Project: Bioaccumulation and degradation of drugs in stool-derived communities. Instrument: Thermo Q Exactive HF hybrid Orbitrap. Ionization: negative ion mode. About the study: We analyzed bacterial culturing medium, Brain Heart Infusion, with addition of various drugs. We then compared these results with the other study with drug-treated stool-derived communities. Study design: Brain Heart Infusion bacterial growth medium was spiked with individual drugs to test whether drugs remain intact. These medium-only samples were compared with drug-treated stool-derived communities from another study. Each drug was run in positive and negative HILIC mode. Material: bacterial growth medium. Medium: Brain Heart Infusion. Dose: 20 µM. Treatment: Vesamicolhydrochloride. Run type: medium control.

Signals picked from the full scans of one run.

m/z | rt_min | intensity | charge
303.060 | 1.92 | 3.9e5 | -
296.957 | 1.92 | 3.3e5 | -
108.019 | 1.92 | 3.0e5 | -
505.267 | 1.92 | 2.3e5 | -
214.021 | 1.92 | 2.0e5 | -
351.093 | 1.92 | 1.9e5 | -
464.190 | 1.92 | 1.7e5 | -
429.145 | 1.93 | 8.2e5 | -
157.036 | 1.93 | 6.2e5 | -
327.029 | 1.93 | 3.6e5 | -
113.803 | 1.93 | 2.8e5 | -
113.806 | 1.93 | 2.1e5 | -
135.970 | 1.93 | 1.8e5 | -
325.081 | 1.93 | 1.7e5 | -
204.070 | 1.93 | 1.6e5 | -
590.226 | 1.93 | 1.5e5 | -
323.106 | 1.93 | 1.4e5 | -
152.986 | 1.94 | 1.2e6 | -
228.101 | 1.94 | 7.0e5 | -
472.194 | 1.94 | 5.8e5 | 1
200.092 | 1.94 | 5.6e5 | 1
172.097 | 1.94 | 5.3e5 | -
425.204 | 1.94 | 4.8e5 | -
466.149 | 1.94 | 3.3e5 | -
385.148 | 1.94 | 3.1e5 | -
363.168 | 1.94 | 2.8e5 | -
404.183 | 1.94 | 2.7e5 | -
194.012 | 1.94 | 2.7e5 | -
477.197 | 1.94 | 2.6e5 | -
552.199 | 1.94 | 2.4e5 | -
416.204 | 1.94 | 1.8e5 | -
180.033 | 1.94 | 1.6e5 | -
226.144 | 1.94 | 1.4e5 | -
209.012 | 1.94 | 1.3e5 | -
263.081 | 1.95 | 1.1e6 | 1
373.034 | 1.95 | 3.6e5 | -
311.065 | 1.95 | 3.1e5 | -
471.262 | 1.95 | 2.9e5 | -
295.091 | 1.95 | 2.6e5 | -
228.069 | 1.95 | 2.1e5 | -
390.240 | 1.95 | 2.0e5 | -
263.058 | 1.95 | 1.8e5 | -
303.120 | 1.95 | 1.7e5 | -
362.165 | 1.95 | 1.7e5 | -
555.140 | 1.95 | 1.6e5 | -
430.183 | 1.95 | 1.6e5 | -
267.010 | 1.95 | 1.6e5 | -
192.066 | 1.95 | 1.6e5 | -
116.071 | 1.95 | 9.6e5 | -
188.092 | 1.95 | 6.3e5 | 1
293.114 | 1.95 | 4.9e5 | -
629.237 | 1.95 | 4.4e5 | 1
386.157 | 1.95 | 4.0e5 | 1
167.001 | 1.95 | 2.4e5 | -
572.273 | 1.95 | 2.3e5 | -
521.226 | 1.95 | 1.8e5 | -
402.152 | 1.95 | 1.3e5 | -
429.199 | 1.96 | 4.4e5 | 1
494.179 | 1.96 | 2.4e5 | -
602.321 | 1.96 | 1.6e5 | -
473.278 | 1.96 | 1.6e5 | -
426.236 | 1.96 | 1.3e5 | -
154.980 | 1.97 | 4.1e5 | -
252.948 | 1.97 | 2.3e5 | -
323.092 | 1.97 | 2.2e5 | -
315.081 | 1.97 | 2.2e5 | -
173.072 | 1.97 | 2.0e5 | -
201.088 | 1.97 | 1.2e6 | -
61.987 | 1.97 | 5.9e5 | -
202.072 | 1.97 | 5.3e5 | -
570.351 | 1.97 | 4.3e5 | 1
311.140 | 1.97 | 3.7e5 | -
185.056 | 1.97 | 2.5e5 | -
149.045 | 1.97 | 1.5e5 | -
181.098 | 1.97 | 1.4e5 | -
255.072 | 1.98 | 1.4e6 | 1
225.061 | 1.98 | 1.2e6 | 1
313.114 | 1.98 | 9.4e5 | -
119.034 | 1.98 | 7.3e5 | -
290.071 | 1.98 | 4.2e5 | -
174.040 | 1.98 | 4.1e5 | -
283.120 | 1.98 | 2.9e5 | -
131.034 | 1.98 | 2.8e5 | -
522.304 | 1.98 | 2.5e5 | -
439.293 | 1.98 | 2.4e5 | 1
381.152 | 1.98 | 2.0e5 | -
271.130 | 1.98 | 1.7e5 | -
163.061 | 1.98 | 1.7e5 | -
405.236 | 1.98 | 1.6e5 | -
189.040 | 1.98 | 1.5e5 | -
269.088 | 1.98 | 1.4e5 | -
278.981 | 1.98 | 1.4e5 | -
182.068 | 1.98 | 1.4e5 | -
158.045 | 1.99 | 1.0e6 | -
338.110 | 1.99 | 6.9e5 | 1
477.247 | 1.99 | 5.2e5 | 1
285.113 | 1.99 | 3.9e5 | -
456.233 | 1.99 | 3.6e5 | -
363.129 | 1.99 | 2.6e5 | -
198.077 | 1.99 | 2.5e5 | -
378.217 | 1.99 | 2.5e5 | -
325.152 | 1.99 | 2.5e5 | -
123.056 | 1.99 | 1.8e5 | -
62.285 | 1.99 | 1.7e5 | -
187.018 | 1.99 | 1.6e5 | -
312.132 | 1.99 | 1.5e5 | -
287.110 | 1.99 | 1.3e5 | -
71.013 | 2.00 | 3.1e5 | -
219.077 | 2.00 | 3.0e5 | -
114.055 | 2.00 | 2.8e5 | -
250.133 | 2.00 | 2.1e5 | -
296.100 | 2.00 | 2.0e5 | -
275.071 | 2.00 | 1.9e5 | -
98.035 | 2.00 | 1.7e5 | -
62.283 | 2.00 | 1.5e5 | -
275.058 | 2.00 | 1.5e5 | -
431.191 | 2.00 | 1.4e5 | -
349.061 | 2.00 | 1.3e5 | -
94.980 | 2.00 | 1.1e6 | -
184.072 | 2.00 | 7.5e5 | 1
113.024 | 2.00 | 4.7e5 | -
368.194 | 2.00 | 3.8e5 | 1
414.200 | 2.00 | 3.7e5 | -
493.315 | 2.00 | 2.4e5 | -
393.098 | 2.00 | 2.1e5 | -
404.171 | 2.00 | 1.8e5 | -
271.145 | 2.00 | 1.3e5 | -
241.083 | 2.01 | 9.9e5 | 1
242.052 | 2.01 | 5.0e5 | -
87.008 | 2.01 | 4.3e5 | -
298.130 | 2.01 | 3.9e5 | -
213.034 | 2.01 | 3.6e5 | -
388.209 | 2.01 | 2.7e5 | -
275.045 | 2.01 | 2.6e5 | -
411.108 | 2.01 | 2.4e5 | -
112.964 | 2.01 | 2.4e5 | -
143.034 | 2.01 | 2.3e5 | -
530.239 | 2.01 | 2.3e5 | 1
468.247 | 2.01 | 1.6e5 | -
590.251 | 2.01 | 1.4e5 | -
557.258 | 2.01 | 1.3e5 | -
306.157 | 2.02 | 9.7e5 | 1
625.303 | 2.02 | 5.0e5 | 1
367.105 | 2.02 | 4.7e5 | 1
294.053 | 2.02 | 3.9e5 | -
299.034 | 2.02 | 2.9e5 | -
124.040 | 2.02 | 2.4e5 | -
248.023 | 2.02 | 2.4e5 | -
198.088 | 2.02 | 2.4e5 | -
157.014 | 2.02 | 1.8e5 | -
258.052 | 2.02 | 1.5e5 | -
586.419 | 2.02 | 1.5e5 | -
366.109 | 2.02 | 1.4e5 | -
399.225 | 2.02 | 1.3e5 | -
244.169 | 2.02 | 3.4e5 | -
112.962 | 2.02 | 2.9e5 | -
354.141 | 2.02 | 2.5e5 | -
352.163 | 2.02 | 1.9e5 | -
450.236 | 2.02 | 1.4e5 | -
78.781 | 2.02 | 1.4e5 | -
357.165 | 2.03 | 1.5e6 | 1
214.083 | 2.03 | 1.4e6 | -
340.224 | 2.03 | 1.4e6 | 1
75.008 | 2.03 | 9.5e5 | -
60.793 | 2.03 | 4.4e5 | -
279.148 | 2.03 | 4.3e5 | -
372.157 | 2.03 | 3.9e5 | 1
60.792 | 2.03 | 3.7e5 | -
458.263 | 2.03 | 3.6e5 | 1
343.096 | 2.03 | 3.4e5 | -
397.209 | 2.03 | 2.7e5 | -
199.181 | 2.03 | 2.3e5 | -
195.113 | 2.03 | 2.1e5 | -
306.167 | 2.03 | 2.1e5 | -
311.159 | 2.03 | 2.0e5 | -
406.235 | 2.03 | 1.6e5 | -
289.104 | 2.03 | 1.5e5 | -
78.779 | 2.03 | 1.5e5 | -
150.055 | 2.03 | 1.5e5 | -
887.469 | 2.04 | 7.5e5 | 1
316.167 | 2.04 | 6.9e5 | 1
582.315 | 2.04 | 4.1e5 | 1
690.385 | 2.04 | 2.7e5 | 1
418.256 | 2.04 | 1.6e5 | -
346.141 | 2.05 | 4.3e5 | 1
399.261 | 2.05 | 2.4e5 | -
92.006 | 2.05 | 1.3e5 | -
538.362 | 2.05 | 1.3e5 | -
283.120 | 2.05 | 1.4e6 | 1
376.225 | 2.05 | 7.1e5 | 1
247.039 | 2.05 | 5.1e5 | -
329.126 | 2.05 | 4.4e5 | -
268.032 | 2.05 | 2.2e5 | -
192.077 | 2.06 | 7.6e5 | -
235.120 | 2.06 | 5.9e5 | -
266.115 | 2.06 | 5.5e5 | 1
216.930 | 2.06 | 3.0e5 | -
344.097 | 2.06 | 2.5e5 | -
390.168 | 2.06 | 2.4e5 | -
212.093 | 2.06 | 2.4e5 | -
496.314 | 2.06 | 2.0e5 | -
315.011 | 2.06 | 1.4e5 | -
324.791 | 2.07 | 1.3e5 | -
226.862 | 2.07 | 1.3e6 | -
144.909 | 2.07 | 7.4e5 | -
306.157 | 2.07 | 4.6e5 | -
352.163 | 2.07 | 2.9e5 | -
246.848 | 2.07 | 2.5e5 | -
225.865 | 2.07 | 1.9e5 | -
143.901 | 2.07 | 1.4e5 | -
267.092 | 2.08 | 8.5e5 | 1
231.932 | 2.08 | 8.0e5 | -
240.099 | 2.08 | 4.4e5 | -
211.082 | 2.08 | 3.0e5 | -
80.964 | 2.08 | 2.7e5 | -
523.124 | 2.08 | 2.4e5 | -
187.941 | 2.08 | 1.7e5 | -
313.098 | 2.08 | 1.3e5 | -
467.080 | 2.09 | 1.0e6 | 1
113.035 | 2.09 | 8.1e5 | -
634.326 | 2.09 | 7.7e5 | 1
322.072 | 2.09 | 7.0e5 | 1
165.076 | 2.09 | 6.6e5 | 1
412.209 | 2.09 | 4.7e5 | 1
295.053 | 2.09 | 4.2e5 | -
575.204 | 2.09 | 2.9e5 | 1
421.137 | 2.09 | 2.7e5 | 1
215.086 | 2.09 | 2.0e5 | -
332.114 | 2.09 | 2.0e5 | -
439.140 | 2.09 | 2.0e5 | -
125.024 | 2.09 | 1.6e5 | -
358.083 | 2.09 | 1.6e5 | -
434.159 | 2.09 | 1.4e5 | -
297.049 | 2.09 | 1.3e5 | -
373.069 | 2.10 | 1.4e6 | 1
519.159 | 2.10 | 1.3e6 | 1
173.056 | 2.10 | 1.2e6 | -
316.167 | 2.10 | 1.1e6 | 1
442.218 | 2.10 | 4.0e5 | -
537.240 | 2.10 | 3.3e5 | -
143.045 | 2.10 | 3.2e5 | -
364.201 | 2.10 | 2.4e5 | -
391.149 | 2.10 | 2.4e5 | -
487.187 | 2.10 | 2.3e5 | -
588.308 | 2.10 | 1.6e5 | 1
328.224 | 2.10 | 1.5e6 | 1
144.029 | 2.10 | 1.2e6 | -
509.237 | 2.10 | 4.1e5 | 1
763.372 | 2.10 | 2.3e5 | -
145.991 | 2.10 | 2.1e5 | -
539.268 | 2.10 | 1.6e5 | 1
191.001 | 2.10 | 1.5e5 | -
493.188 | 2.11 | 4.1e5 | -
404.113 | 2.11 | 2.8e5 | -
527.157 | 2.11 | 2.6e5 | -
375.121 | 2.11 | 2.5e5 | -
685.361 | 2.11 | 1.9e5 | -
498.258 | 2.11 | 1.8e5 | -
125.035 | 2.11 | 1.8e5 | -
488.183 | 2.11 | 1.6e5 | -
441.236 | 2.12 | 1.0e6 | 1
234.101 | 2.12 | 6.1e5 | -
153.066 | 2.12 | 3.9e5 | -
211.028 | 2.12 | 3.6e5 | -
281.126 | 2.12 | 2.3e5 | -
264.076 | 2.12 | 2.2e5 | -
413.277 | 2.12 | 1.8e5 | -
128.959 | 2.12 | 1.8e5 | -
303.050 | 2.12 | 1.8e5 | -
477.213 | 2.12 | 1.5e5 | -
135.030 | 2.12 | 1.3e5 | -
245.114 | 2.12 | 9.5e5 | 1
261.055 | 2.12 | 6.8e5 | 1
671.306 | 2.12 | 3.4e5 | 1
100.003 | 2.12 | 3.1e5 | -
246.098 | 2.12 | 2.7e5 | -
488.215 | 2.12 | 1.3e5 | -
454.232 | 2.12 | 1.3e5 | -
412.134 | 2.13 | 2.8e5 | -
299.145 | 2.13 | 2.6e5 | -
392.220 | 2.13 | 2.0e5 | -
348.193 | 2.13 | 2.0e5 | -
361.137 | 2.13 | 1.9e5 | -
385.246 | 2.13 | 1.9e5 | -
429.218 | 2.13 | 1.7e5 | -
587.330 | 2.13 | 1.7e5 | 1
440.201 | 2.13 | 1.7e5 | -
681.347 | 2.13 | 1.5e5 | -
285.157 | 2.13 | 1.4e5 | -
443.178 | 2.13 | 1.3e5 | -
314.184 | 2.14 | 1.2e6 | 1
342.167 | 2.14 | 9.9e5 | 1
139.984 | 2.14 | 9.6e5 | -
219.008 | 2.14 | 4.8e5 | -
322.131 | 2.14 | 3.8e5 | 1
203.067 | 2.14 | 3.0e5 | -
415.220 | 2.14 | 1.5e5 | -
295.112 | 2.15 | 7.5e5 | 1
526.234 | 2.15 | 3.8e5 | -
264.088 | 2.15 | 3.4e5 | 1
195.114 | 2.15 | 1.9e5 | -
317.135 | 2.15 | 1.7e5 | -
362.209 | 2.15 | 1.6e5 | -
378.143 | 2.15 | 6.1e5 | -
358.181 | 2.15 | 3.5e5 | -
437.277 | 2.16 | 1.1e6 | 1
344.146 | 2.16 | 8.7e5 | 1
68.995 | 2.16 | 7.9e5 | -
296.100 | 2.16 | 7.5e5 | -
302.151 | 2.16 | 6.4e5 | -
424.184 | 2.16 | 6.0e5 | -
233.036 | 2.16 | 5.1e5 | -
477.272 | 2.16 | 3.1e5 | -
333.029 | 2.16 | 2.8e5 | -
536.263 | 2.16 | 2.8e5 | -
233.091 | 2.16 | 2.8e5 | -
367.163 | 2.16 | 2.7e5 | -
439.209 | 2.16 | 2.3e5 | -
215.140 | 2.16 | 2.1e5 | -
280.083 | 2.16 | 1.9e5 | -
309.121 | 2.16 | 1.8e5 | -
560.321 | 2.16 | 1.4e5 | -
222.044 | 2.16 | 1.3e5 | -
463.232 | 2.16 | 1.3e5 | -
360.195 | 2.17 | 5.5e5 | 1
233.166 | 2.17 | 4.6e5 | 1
428.202 | 2.17 | 3.2e5 | -
603.266 | 2.17 | 2.4e5 | -
522.330 | 2.17 | 2.3e5 | -
552.268 | 2.17 | 1.9e5 | -
579.352 | 2.17 | 1.8e5 | -
470.215 | 2.17 | 1.7e5 | -
399.262 | 2.17 | 1.5e5 | -
183.092 | 2.17 | 1.4e5 | -
219.089 | 2.17 | 3.0e5 | -
343.150 | 2.17 | 1.8e5 | -
513.249 | 2.17 | 1.4e5 | -
655.384 | 2.17 | 1.3e5 | -
396.171 | 2.18 | 3.0e5 | -
255.065 | 2.18 | 1.6e5 | -
193.815 | 2.19 | 9.7e5 | -
116.071 | 2.19 | 8.0e5 | -
151.060 | 2.19 | 5.0e5 | -
215.868 | 2.19 | 4.9e5 | -
125.872 | 2.19 | 3.9e5 | -
133.015 | 2.19 | 2.9e5 | -
205.073 | 2.19 | 2.8e5 | -
197.066 | 2.19 | 2.7e5 | -
219.845 | 2.19 | 2.6e5 | -
411.261 | 2.19 | 2.1e5 | -
197.056 | 2.19 | 2.1e5 | -
317.007 | 2.19 | 1.4e5 | -
265.076 | 2.19 | 1.3e5 | -
350.185 | 2.20 | 1.2e6 | 1
209.833 | 2.20 | 5.8e5 | -
486.203 | 2.20 | 4.6e5 | -
412.173 | 2.20 | 4.2e5 | -
228.088 | 2.20 | 4.1e5 | -
302.162 | 2.20 | 4.0e5 | -
196.811 | 2.20 | 3.6e5 | -
253.827 | 2.20 | 3.3e5 | -
397.246 | 2.20 | 2.7e5 | -
315.156 | 2.20 | 2.6e5 | -
262.072 | 2.20 | 2.6e5 | -
419.171 | 2.20 | 2.5e5 | -
257.151 | 2.20 | 2.4e5 | -
295.052 | 2.20 | 2.0e5 | -
791.397 | 2.20 | 1.7e5 | -
448.149 | 2.20 | 1.7e5 | -
284.114 | 2.20 | 1.3e5 | -
376.152 | 2.20 | 1.5e6 | 1
227.049 | 2.20 | 1.0e6 | -
230.114 | 2.20 | 9.1e5 | -
545.283 | 2.20 | 7.4e5 | 1
338.139 | 2.20 | 5.0e5 | -
98.798 | 2.20 | 4.6e5 | -
214.072 | 2.20 | 4.6e5 | -
221.024 | 2.20 | 4.2e5 | -
221.903 | 2.20 | 3.7e5 | -
98.800 | 2.20 | 3.7e5 | -
426.236 | 2.20 | 3.7e5 | -
192.033 | 2.20 | 3.7e5 | -
473.254 | 2.20 | 3.6e5 | -
201.088 | 2.20 | 3.5e5 | -
174.839 | 2.20 | 3.3e5 | -
353.147 | 2.20 | 3.2e5 | -
261.046 | 2.20 | 3.1e5 | -
151.039 | 2.20 | 3.0e5 | -
491.214 | 2.20 | 2.8e5 | -
188.092 | 2.20 | 2.8e5 | -
289.141 | 2.20 | 2.7e5 | -
250.039 | 2.20 | 2.6e5 | -
401.204 | 2.20 | 2.5e5 | -
386.193 | 2.20 | 2.4e5 | -
505.194 | 2.20 | 2.3e5 | -
302.066 | 2.20 | 2.2e5 | -
308.102 | 2.20 | 2.1e5 | -
383.194 | 2.20 | 2.1e5 | -
353.112 | 2.20 | 2.0e5 | -
233.060 | 2.20 | 1.9e5 | -
